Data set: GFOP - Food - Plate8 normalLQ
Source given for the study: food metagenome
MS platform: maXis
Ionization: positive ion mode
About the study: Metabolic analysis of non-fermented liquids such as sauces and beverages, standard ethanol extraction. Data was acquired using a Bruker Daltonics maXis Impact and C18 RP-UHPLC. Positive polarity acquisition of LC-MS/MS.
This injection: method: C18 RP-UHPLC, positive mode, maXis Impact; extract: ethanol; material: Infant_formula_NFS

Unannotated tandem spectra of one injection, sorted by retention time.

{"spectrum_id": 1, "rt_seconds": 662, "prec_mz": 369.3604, "peak_list": [[95.0877, 30], [107.0879, 21], [109.1029, 44], [119.0874, 25], [133.1029, 29], [135.1198, 49], [147.1196, 100], [161.1361, 72], [175.1520, 38], [369.3613, 53]]}

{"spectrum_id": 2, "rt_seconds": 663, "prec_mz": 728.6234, "peak_list": [[236.2396, 9], [252.2726, 13], [264.2749, 100], [265.2741, 17], [282.2866, 15], [530.5440, 11], [548.5519, 22], [549.5618, 9], [710.6130, 10], [725.5285, 10]]}

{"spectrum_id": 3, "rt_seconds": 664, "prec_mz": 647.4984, "peak_list": [[155.1468, 3], [293.2153, 7], [321.2462, 11], [327.2587, 5], [355.2914, 8], [475.3483, 9], [503.3792, 5], [531.4105, 7], [645.4842, 10], [647.4978, 100]]}

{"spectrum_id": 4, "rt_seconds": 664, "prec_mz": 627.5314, "peak_list": [[127.1141, 19], [155.1459, 32], [327.2595, 76], [355.2907, 100], [356.2965, 18], [437.3698, 33], [453.3663, 20], [465.4050, 25], [493.4349, 21], [509.4295, 19]]}

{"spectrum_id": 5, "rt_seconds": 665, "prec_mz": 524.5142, "peak_list": [[236.2419, 4], [238.2576, 11], [250.2573, 100], [251.2608, 20], [264.2733, 16], [268.2690, 16], [269.2720, 4], [282.2881, 4], [506.5019, 4], [522.6088, 7]]}

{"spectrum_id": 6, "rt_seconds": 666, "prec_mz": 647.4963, "peak_list": [[293.2140, 15], [294.2165, 3], [321.2457, 7], [327.2585, 3], [355.2895, 6], [475.3476, 7], [503.3782, 5], [531.4113, 7], [645.4807, 16], [647.4974, 100]]}

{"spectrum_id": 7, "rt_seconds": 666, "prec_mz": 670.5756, "peak_list": [[317.2126, 34], [355.2921, 37], [495.2758, 65], [496.2785, 49], [551.3359, 46], [552.3480, 34], [608.4060, 58], [629.3854, 100], [630.3899, 54], [668.4618, 32]]}

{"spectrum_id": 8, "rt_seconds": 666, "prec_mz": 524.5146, "peak_list": [[238.2587, 13], [250.2572, 100], [251.2601, 28], [252.2625, 6], [264.2747, 24], [268.2680, 13], [269.2666, 5], [506.5079, 4], [522.6034, 40]]}

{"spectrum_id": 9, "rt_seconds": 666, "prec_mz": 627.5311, "peak_list": [[155.1447, 18], [183.1777, 21], [327.2567, 53], [355.2896, 100], [409.3387, 25], [425.3328, 17], [493.4320, 30], [509.4256, 18], [624.0461, 28], [625.4572, 24]]}

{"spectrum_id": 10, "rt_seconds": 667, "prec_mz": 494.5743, "peak_list": [[242.2839, 2], [293.1812, 2], [308.2072, 3], [482.3514, 13], [483.3510, 3], [492.5655, 5], [494.5748, 100]]}

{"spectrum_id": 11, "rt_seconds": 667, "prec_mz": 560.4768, "peak_list": [[95.0870, 29], [257.1760, 90], [279.1572, 27], [369.3048, 29], [395.3220, 28], [451.3811, 100], [452.3877, 39], [473.3747, 36], [557.4540, 33], [558.4481, 24]]}

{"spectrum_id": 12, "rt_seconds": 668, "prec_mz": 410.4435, "peak_list": [[102.0940, 1], [133.1058, 1], [149.1361, 3], [156.1383, 3], [172.1720, 3], [186.1897, 8], [200.2033, 2], [270.2844, 1], [408.4284, 14], [410.4447, 100]]}
